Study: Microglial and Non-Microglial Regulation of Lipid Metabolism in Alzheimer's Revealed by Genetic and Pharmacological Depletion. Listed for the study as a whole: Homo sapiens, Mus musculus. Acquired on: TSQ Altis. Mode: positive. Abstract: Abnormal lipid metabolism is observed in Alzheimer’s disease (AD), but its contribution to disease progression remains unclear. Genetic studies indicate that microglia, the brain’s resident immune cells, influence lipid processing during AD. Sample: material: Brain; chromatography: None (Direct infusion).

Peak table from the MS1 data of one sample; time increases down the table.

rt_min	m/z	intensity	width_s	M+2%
0.29	949.7	1.3e5	7	-
0.30	711.0	2.9e5	4	-
0.30	824.9	2.5e5	5	-
0.30	595.9	1.7e5	3	-
0.30	655.9	1.7e5	3	-
0.31	634.8	1.4e5	4	-
0.32	659.8	2.9e5	11	-
0.32	870.2	2.5e5	4	-
0.32	927.0	1.7e5	8	-
0.33	639.3	2.8e5	12	-
0.33	895.9	2.5e5	6	-
0.33	964.5	2.1e5	11	-
0.33	581.8	1.7e5	5	-
0.33	647.8	1.5e5	3	-
0.33	906.9	1.3e5	4	-
0.33	969.2	1.3e5	8	-
0.33	654.1	2.5e5	5	-
0.33	987.1	2.1e5	5	-
0.33	966.0	1.5e5	4	-
0.34	535.9	2.5e5	8	-
0.34	865.7	2.5e5	4	-
0.34	625.0	2.0e5	4	-
0.34	527.5	2.0e5	15	-
0.35	985.0	2.8e5	6	-
0.35	664.9	2.4e5	5	-
0.35	666.4	2.2e5	8	-
0.35	543.9	2.1e5	3	-
0.35	609.7	2.0e5	9	-
0.35	965.5	1.7e5	11	-
0.36	627.8	2.6e5	14	-
0.36	715.1	2.3e5	8	-
0.36	893.9	2.3e5	3	-
0.36	953.3	2.0e5	7	-
0.36	667.9	1.5e5	6	-
0.37	881.2	2.8e5	8	-
0.37	517.6	2.2e5	4	-
0.38	831.8	2.8e5	5	-
0.38	651.8	2.5e5	6	-
0.38	703.1	2.3e5	6	-
0.38	998.3	1.9e5	8	-
0.38	986.4	2.5e5	7	-
0.38	560.1	2.4e5	7	-
0.38	887.5	2.2e5	17	-
0.38	830.0	2.1e5	4	-
0.38	988.0	1.9e5	9	-
0.39	684.2	2.6e5	10	-
0.39	629.8	2.5e5	3	-
0.39	877.3	2.4e5	6	-
0.39	645.0	2.3e5	3	-
0.40	873.1	2.6e5	5	-
0.40	922.4	2.5e5	6	-
0.40	899.9	2.1e5	4	-
0.40	996.9	1.8e5	10	-
0.41	975.3	2.6e5	3	-
0.41	715.9	2.3e5	6	-
0.41	978.8	2.0e5	8	-
0.41	962.2	1.8e5	6	-
0.42	511.3	3.0e5	13	-
0.42	950.6	3.0e5	14	-
0.42	649.3	2.8e5	5	-
0.42	627.1	2.8e5	6	-
0.42	709.6	2.0e5	10	-
0.42	956.8	1.9e5	7	-
0.42	518.5	1.7e5	3	-
0.43	898.5	2.8e5	9	-
0.43	883.9	1.6e5	6	-
0.43	891.3	2.5e5	5	-
0.43	957.6	2.4e5	9	-
0.43	966.2	2.1e5	4	-
0.43	915.9	2.0e5	4	-
0.43	905.6	1.8e5	9	-
0.44	903.8	2.6e5	4	-
0.44	979.7	2.4e5	8	-
0.44	992.8	1.9e5	10	-
0.44	519.9	1.4e5	7	-
0.46	886.0	2.9e5	10	-
0.46	919.0	2.9e5	4	-
0.46	898.8	2.9e5	6	-
0.46	982.3	2.8e5	11	-
0.46	535.9	2.5e5	7	-
0.46	932.1	2.5e5	5	-
0.47	634.7	2.9e5	7	-
0.47	893.9	2.9e5	6	-
0.47	896.0	2.3e5	4	-
0.47	825.9	2.1e5	3	-
0.48	619.6	2.9e5	9	-
0.48	924.2	2.7e5	6	-
0.48	653.1	2.7e5	4	-
0.48	611.0	2.3e5	6	-
0.48	533.6	2.1e5	3	-
0.49	845.2	2.8e5	9	-
0.49	931.3	2.3e5	4	-
0.49	544.6	2.3e5	14	-
0.49	625.8	2.3e5	5	-
0.49	928.9	2.1e5	8	-
0.49	531.9	3.0e5	4	-
0.49	980.9	2.9e5	6	-
0.49	888.2	2.4e5	3	-
0.50	987.6	2.9e5	17	-
0.50	623.7	2.9e5	13	-
